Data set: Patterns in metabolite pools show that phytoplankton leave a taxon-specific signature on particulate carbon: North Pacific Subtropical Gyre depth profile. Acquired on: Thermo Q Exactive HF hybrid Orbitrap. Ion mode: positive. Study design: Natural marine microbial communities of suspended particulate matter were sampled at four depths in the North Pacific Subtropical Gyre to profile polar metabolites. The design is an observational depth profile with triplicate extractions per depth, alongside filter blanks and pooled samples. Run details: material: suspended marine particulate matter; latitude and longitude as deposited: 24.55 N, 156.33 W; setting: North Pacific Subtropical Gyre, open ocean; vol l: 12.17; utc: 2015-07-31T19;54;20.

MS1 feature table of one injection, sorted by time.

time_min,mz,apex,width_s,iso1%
4.33,90.009,4.7e4,10,-
4.33,375.163,4.5e4,2,-
4.34,379.197,1.3e5,3,55
4.34,371.132,1.1e5,3,-
4.34,370.208,8.9e4,3,-
4.34,394.208,8.5e4,3,-
4.34,468.245,5.5e4,3,-
4.34,479.211,4.6e4,3,-
4.34,366.176,4.5e4,2,-
4.35,405.176,1.7e5,4,23
4.38,99.014,4.9e4,3,-
4.38,142.052,4.4e4,4,-
4.40,215.090,1.2e5,1,-
4.40,216.096,8.2e4,9,-
4.40,164.921,6.5e4,2,-
4.40,197.020,6.1e4,3,-
4.40,194.060,6.0e4,12,-
4.40,193.063,5.1e4,10,-
4.40,171.102,4.7e4,4,-
4.40,138.055,4.3e4,17,-
4.41,180.575,5.8e4,4,-
4.41,373.222,4.5e4,2,-
4.41,447.184,9.6e4,3,-
4.41,442.229,5.0e4,2,-
4.42,197.020,5.7e4,2,-
4.43,141.047,5.5e5,1,-
4.43,127.039,4.0e5,1,-
4.43,111.044,9.9e4,2,-
4.43,260.128,1.3e5,2,-
4.44,94.547,2.9e5,15,-
4.44,90.009,5.8e4,4,-
4.45,94.546,4.5e5,15,-
4.45,113.017,9.8e4,2,-
4.45,215.983,9.6e4,7,-
4.45,456.270,5.9e4,3,34
4.45,142.052,5.1e4,4,-
4.46,123.046,8.7e4,11,-
4.46,263.498,6.4e4,4,-
4.46,215.090,1.2e5,26,-
4.46,348.156,1.2e5,3,-
